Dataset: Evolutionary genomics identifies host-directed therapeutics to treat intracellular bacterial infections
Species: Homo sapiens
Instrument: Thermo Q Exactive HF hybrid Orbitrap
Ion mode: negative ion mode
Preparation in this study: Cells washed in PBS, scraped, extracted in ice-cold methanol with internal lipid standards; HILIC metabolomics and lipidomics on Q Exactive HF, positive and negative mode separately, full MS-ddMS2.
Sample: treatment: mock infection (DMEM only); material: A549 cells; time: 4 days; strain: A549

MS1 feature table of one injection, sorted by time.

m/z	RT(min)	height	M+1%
971.6740	7.90	4.7e5	45
1050.7071	7.90	3.6e5	72
1010.7043	7.90	2.6e5	-
1037.6926	7.90	2.4e5	-
683.5684	7.90	2.2e5	-
944.6594	7.90	2.2e5	60
794.6086	7.90	1.8e5	-
655.5529	7.91	3.3e5	52
779.6176	7.91	2.2e5	-
477.4679	7.91	2.0e5	-
669.5537	7.91	1.7e5	-
904.7223	7.92	1.7e5	-
708.5282	7.92	4.0e5	-
633.3441	7.92	2.5e5	-
586.3279	7.92	2.0e5	42
721.6128	7.93	8.8e5	-
697.6114	7.93	5.8e5	25
823.6199	7.93	4.0e5	-
781.5709	7.93	3.7e5	-
671.5966	7.93	2.9e5	-
872.6382	7.93	2.5e5	-
223.0280	7.93	2.4e5	-
472.2403	7.93	2.2e5	-
861.6811	7.93	1.7e5	-
654.5800	7.93	1.7e5	-
667.5534	7.94	1.0e6	43
684.5432	7.94	9.6e5	44
751.6223	7.94	8.0e5	56
722.5600	7.94	2.5e5	48
724.6036	7.94	2.1e5	-
469.2659	7.94	1.8e5	-
695.5966	7.95	1.0e6	43
657.5244	7.95	7.0e5	58
719.5852	7.95	5.1e5	39
710.5599	7.95	4.4e5	64
996.6893	7.95	3.0e5	76
683.5405	7.95	2.8e5	-
931.6742	7.95	2.4e5	86
718.6399	7.95	2.3e5	55
888.6709	7.96	4.3e5	-
561.3040	7.96	2.1e5	-
956.7275	7.96	1.8e5	-
664.5538	7.96	6.3e5	37
911.6931	7.96	2.0e5	-
702.5680	7.96	1.7e5	-
664.6204	7.97	1.9e5	-
637.5056	7.97	1.7e5	-
806.5983	7.98	1.5e6	-
641.5853	7.98	2.6e5	54
726.5443	7.98	2.0e5	-
728.5405	7.98	1.9e5	-
679.6074	7.98	1.8e5	-
964.7077	7.99	3.1e5	72
778.6578	7.99	1.8e5	-
708.6160	7.99	9.5e5	-
908.6388	7.99	7.0e5	53
690.5721	7.99	7.0e5	60
788.6398	7.99	4.9e5	50
705.6174	7.99	3.3e5	-
894.6205	7.99	3.1e5	58
738.6266	7.99	3.1e5	-
645.4513	7.99	2.2e5	-
760.6090	8.00	1.3e6	-
940.7050	8.00	7.6e5	-
638.6105	8.00	5.4e5	47
786.6310	8.00	5.4e5	51
879.7044	8.00	3.9e5	54
1061.7806	8.00	3.3e5	-
624.5949	8.00	2.9e5	51
764.6414	8.00	2.6e5	-
972.8069	8.00	1.7e5	-
882.7056	8.01	1.4e6	63
899.6922	8.01	1.2e6	60
664.6093	8.01	9.0e5	19
807.6015	8.01	7.8e5	-
1085.7808	8.01	5.6e5	61
788.5463	8.01	5.2e5	-
747.6265	8.01	4.7e5	44
978.7238	8.01	4.5e5	-
770.6078	8.01	4.2e5	59
736.6468	8.01	4.0e5	55
836.6966	8.01	3.9e5	-
957.7281	8.01	3.2e5	-
720.6163	8.01	3.0e5	-
950.6979	8.01	2.6e5	-
1330.2122	8.01	2.4e5	91
393.2956	8.01	2.4e5	-
902.7394	8.01	2.2e5	-
778.5964	8.01	1.7e5	-
1474.2554	8.01	3.8e5	92
1034.7116	8.01	3.5e5	-
1448.2401	8.01	3.3e5	101
940.7995	8.01	2.7e5	-
774.6258	8.01	2.7e5	-
966.7181	8.01	1.9e5	-
255.2251	8.01	1.8e5	-
301.7955	8.02	6.6e5	-
800.3885	8.02	3.6e5	-
673.4823	8.02	3.3e5	48
878.6989	8.02	3.1e5	-
958.7914	8.02	2.6e5	-
716.5846	8.02	2.0e5	-
693.5718	8.03	1.2e6	44
939.6955	8.03	9.5e5	-
761.6117	8.03	8.3e5	26
770.3651	8.03	6.6e5	40
709.5367	8.03	3.9e5	-
882.4615	8.03	3.0e5	-
353.2002	8.03	2.5e5	-
1021.7009	8.03	2.3e5	-
1354.2579	8.03	2.2e5	74
912.7689	8.03	2.1e5	-
375.2753	8.03	2.0e5	-
930.8872	8.03	1.8e5	-
801.6833	8.03	1.8e5	-
620.5989	8.04	1.5e6	44
674.6303	8.04	6.4e5	24
301.7882	8.04	6.3e5	-
777.3946	8.04	6.2e5	46
894.3718	8.04	5.3e5	59
924.6765	8.04	5.1e5	63
943.7121	8.04	4.6e5	-
970.6681	8.04	3.6e5	56
796.6246	8.04	3.2e5	-
845.6133	8.04	2.4e5	-
391.2737	8.04	2.1e5	-
391.3038	8.04	2.0e5	-
339.3268	8.04	1.9e5	-
834.6401	8.04	3.2e5	-
1499.2578	8.04	3.2e5	-
958.7332	8.04	2.8e5	-
885.4372	8.04	2.2e5	-
418.3257	8.04	2.2e5	-
826.5886	8.04	2.1e5	-
941.8035	8.04	2.1e5	-
1111.7962	8.04	2.1e5	69
711.5617	8.04	1.7e5	-
733.6000	8.05	4.0e5	-
439.3069	8.05	2.5e5	-
938.6924	8.06	1.6e6	-
953.7115	8.06	1.2e6	-
734.5959	8.06	4.7e5	30
675.3911	8.06	4.1e5	49
764.6034	8.06	3.1e5	-
899.7296	8.06	3.0e5	-
544.4409	8.06	2.9e5	-
745.6325	8.06	2.6e5	-
742.6583	8.06	2.0e5	-
1498.2567	8.06	1.9e5	-
673.6267	8.07	1.4e6	-
664.6283	8.07	1.4e6	-
894.7169	8.07	5.2e5	69
932.6381	8.07	4.6e5	70
734.6420	8.07	3.9e5	-
1020.6958	8.07	3.4e5	-
712.6426	8.07	3.2e5	-
722.4275	8.07	1.8e5	-
810.5950	8.07	2.1e5	59
704.6325	8.08	7.0e5	36
665.6315	8.09	7.7e5	-
695.6251	8.09	2.9e5	-
714.6513	8.09	2.2e5	-
807.4255	8.09	2.1e5	-
981.7379	8.09	2.0e5	-
669.6082	8.09	1.7e5	-
718.6376	8.10	1.3e6	53
672.6312	8.10	2.1e5	-
708.6084	8.10	8.4e5	-
913.7109	8.10	5.2e5	-
985.7498	8.10	2.9e5	69
715.6413	8.10	2.7e5	-
640.5818	8.10	2.0e5	42
872.6769	8.11	5.0e5	-
756.6636	8.11	4.7e5	44
969.7296	8.12	5.1e5	67
924.7122	8.12	1.8e5	86
890.6975	8.12	4.0e5	-
863.6818	8.12	2.4e5	-
912.7091	8.13	9.2e5	-
731.6548	8.13	8.7e5	-
898.6925	8.13	6.3e5	-
955.7174	8.13	6.2e5	50
942.7178	8.13	4.3e5	-
710.5579	8.13	3.0e5	-
716.6298	8.13	2.1e5	-
807.6016	8.14	7.2e5	39
938.7243	8.14	2.8e5	45
868.6065	8.14	2.7e5	43
882.6227	8.15	5.5e5	56
885.5971	8.15	2.0e5	56
806.5983	8.16	1.2e6	-
980.7369	8.16	2.4e5	-
1011.7651	8.17	1.1e6	70
739.6222	8.17	8.5e5	52
301.7917	8.17	2.9e5	-
712.6039	8.17	2.8e5	-
840.6935	8.18	9.3e5	-
968.7012	8.18	3.0e5	-
527.4477	8.18	1.9e5	-
862.6929	8.18	7.0e5	68
876.6688	8.19	7.9e5	67
960.7446	8.19	1.9e5	-
445.2607	8.19	1.8e5	-
508.3500	8.20	6.8e5	36
982.7179	8.20	5.6e5	52
841.6964	8.20	5.5e5	-
466.3028	8.20	2.0e5	-
838.6354	8.20	1.8e5	75
903.6876	8.21	1.3e6	53
1037.7811	8.21	9.2e5	-
848.6767	8.21	6.0e5	53
808.6240	8.21	4.5e5	52
874.6914	8.21	1.4e6	-
914.7252	8.21	9.9e5	55
970.7127	8.21	3.0e5	-
917.7382	8.22	3.0e5	60
1222.8421	8.22	2.5e5	91
892.6851	8.22	2.1e5	-
472.2402	8.22	1.9e5	-
940.7434	8.22	1.8e5	55
956.6920	8.23	2.5e5	-
926.7260	8.23	2.1e5	55
971.7196	8.24	1.8e5	-
733.6012	8.24	6.2e5	54
1038.7842	8.24	6.0e5	39
719.5856	8.24	4.6e5	54
890.7162	8.24	3.5e5	-
684.6064	8.24	3.4e5	-
875.6952	8.25	1.2e6	38
709.6488	8.25	3.7e5	-
736.5772	8.25	3.6e5	56
685.6138	8.26	1.5e6	44
708.6085	8.26	6.5e5	-
858.7048	8.26	3.4e5	-
891.6839	8.26	3.4e5	-
716.5855	8.26	3.0e5	36
1063.7966	8.26	2.9e5	-
832.6140	8.26	2.7e5	68
715.6381	8.26	2.5e5	50
957.6970	8.26	1.9e5	-
709.5555	8.26	1.9e5	-
872.7237	8.27	6.8e5	-
756.6617	8.27	3.6e5	-
690.6236	8.27	3.3e5	-
658.5927	8.27	3.2e5	46
683.6399	8.27	2.6e5	-
668.6217	8.27	3.9e5	42
840.6506	8.28	4.5e5	47
646.6150	8.28	4.3e5	50
1339.8698	8.28	3.3e5	87
759.6150	8.28	2.3e5	-
1317.8873	8.29	1.4e6	83
760.6098	8.29	5.2e5	42
689.6217	8.30	7.4e5	-
739.6226	8.30	5.4e5	51
755.6508	8.30	4.4e5	-
892.6430	8.30	1.9e5	-
806.5986	8.30	7.7e5	73
866.6278	8.30	3.7e5	63
744.6635	8.31	2.6e5	-
730.6409	8.32	1.1e6	39
696.6084	8.32	7.6e5	-
1394.9202	8.32	3.9e5	-
980.7348	8.32	3.0e5	72
301.7866	8.32	2.3e5	-
703.6365	8.32	2.2e5	48
820.6103	8.32	2.2e5	61
1064.7996	8.32	1.9e5	-
720.6533	8.32	1.5e6	61
1365.8841	8.32	9.2e5	89
736.6493	8.32	4.5e5	-
774.6272	8.32	2.4e5	-
660.6314	8.32	2.0e5	-
811.4001	8.32	1.8e5	-
814.6347	8.33	9.1e5	52
887.6925	8.33	5.1e5	-
726.6188	8.33	5.1e5	-
966.7203	8.33	3.2e5	61
836.6558	8.33	3.0e5	63
301.7903	8.34	6.2e5	-
860.6764	8.34	3.4e5	55
796.6020	8.34	1.8e5	-
750.6666	8.35	9.3e5	40
1393.9139	8.35	5.3e5	-
671.4471	8.35	4.6e5	82
690.6427	8.36	4.8e5	-
748.6095	8.36	4.2e5	-
704.6075	8.36	4.1e5	23
780.6269	8.36	3.3e5	31
713.6430	8.36	2.7e5	-
870.7058	8.36	7.5e5	58
794.5992	8.36	5.5e5	77
797.6717	8.36	1.9e5	69
395.3895	8.36	1.9e5	-
884.7218	8.37	1.7e6	61
677.6214	8.38	1.1e6	-
634.6149	8.38	7.0e5	47
792.6355	8.38	6.5e5	59
864.6503	8.38	4.1e5	52
765.6376	8.38	3.9e5	52
913.7037	8.38	2.7e5	-
958.8086	8.38	2.6e5	75
776.6415	8.38	2.1e5	-
744.5533	8.38	2.1e5	-
718.6482	8.39	9.3e5	40
786.6356	8.39	9.0e5	-
806.6518	8.39	8.3e5	54
1012.7213	8.39	4.8e5	-
740.6426	8.39	4.1e5	54
796.6685	8.39	3.2e5	-
752.6421	8.39	2.8e5	-
704.6571	8.39	2.7e5	-
788.6496	8.39	2.7e5	38
746.5511	8.39	2.4e5	39
934.6936	8.39	2.1e5	41
998.7035	8.39	3.7e5	-
782.6527	8.39	2.6e5	63
1372.9276	8.40	6.0e5	-
679.6468	8.40	5.6e5	-
804.6414	8.40	5.1e5	43
738.6253	8.40	4.3e5	-
301.7951	8.40	3.1e5	-
676.6259	8.40	2.7e5	-
750.6383	8.40	2.5e5	-
685.4601	8.40	1.7e5	-
787.6405	8.41	3.9e5	-
661.6264	8.41	3.5e5	-
678.6431	8.41	7.7e5	-
970.7319	8.41	4.0e5	-
1420.9371	8.41	3.1e5	-
827.6974	8.41	2.2e5	50
907.6782	8.41	1.7e5	-
904.7063	8.42	1.3e6	54
983.7467	8.42	6.4e5	70
1038.7368	8.42	5.1e5	-
684.4576	8.42	2.9e5	91
877.6991	8.42	2.0e5	-
1391.8997	8.43	7.3e5	86
982.7526	8.43	3.2e5	-
986.7107	8.43	2.2e5	55
679.6002	8.43	1.9e5	-
939.7201	8.44	5.0e5	58
758.4445	8.44	2.9e5	44
1041.7089	8.44	1.7e5	-
969.7296	8.44	6.3e5	-
1024.7219	8.44	5.2e5	71
959.7024	8.44	4.1e5	67
933.6881	8.44	3.1e5	-
968.7355	8.44	2.6e5	-
559.3480	8.44	2.5e5	-
1419.9301	8.45	4.0e5	-
1039.7412	8.45	3.3e5	-
1004.7707	8.45	2.3e5	67
878.6650	8.46	5.0e5	51
696.6091	8.46	4.8e5	-
835.4571	8.47	3.6e5	51
331.2671	8.47	2.9e5	-
818.4663	8.47	2.4e5	57
755.6453	8.47	2.1e5	-
832.4828	8.48	2.4e5	42
852.6508	8.49	1.0e6	57
982.7183	8.49	1.7e5	-
900.7168	8.49	1.1e6	-
1398.9433	8.49	3.9e5	29
1013.7243	8.49	2.5e5	-
395.2658	8.49	2.1e5	-
854.7099	8.50	8.2e5	57
726.6184	8.50	4.6e5	-
996.7359	8.50	4.4e5	66
1331.9024	8.50	2.8e5	87
999.7087	8.50	2.8e5	39
561.3042	8.50	2.3e5	-
890.6880	8.51	1.3e6	63
780.5681	8.51	8.4e5	57
1417.9158	8.51	6.0e5	83
626.5487	8.51	3.1e5	48
1015.6942	8.51	1.9e5	-
822.6153	8.52	1.1e6	48
708.5289	8.52	2.4e5	49
980.7284	8.52	2.4e5	54
586.3282	8.52	2.3e5	47
472.2405	8.53	3.2e5	-
598.5175	8.53	2.7e5	-
695.5849	8.53	1.8e5	40
1379.9005	8.54	2.2e5	82
1357.9185	8.55	1.0e6	83
367.2441	8.55	5.9e5	21
712.5756	8.55	2.4e5	55
394.2631	8.55	8.5e5	-
802.6362	8.55	1.7e5	-
699.6273	8.57	6.8e5	48
721.6011	8.57	5.1e5	-
369.2410	8.57	2.1e5	-
735.6168	8.58	7.0e5	49
738.5918	8.58	3.7e5	57
1446.9527	8.58	2.7e5	-
1013.7812	8.58	2.3e5	64
922.6540	8.58	1.9e5	49
936.6661	8.58	4.8e5	55
718.6013	8.58	3.1e5	-
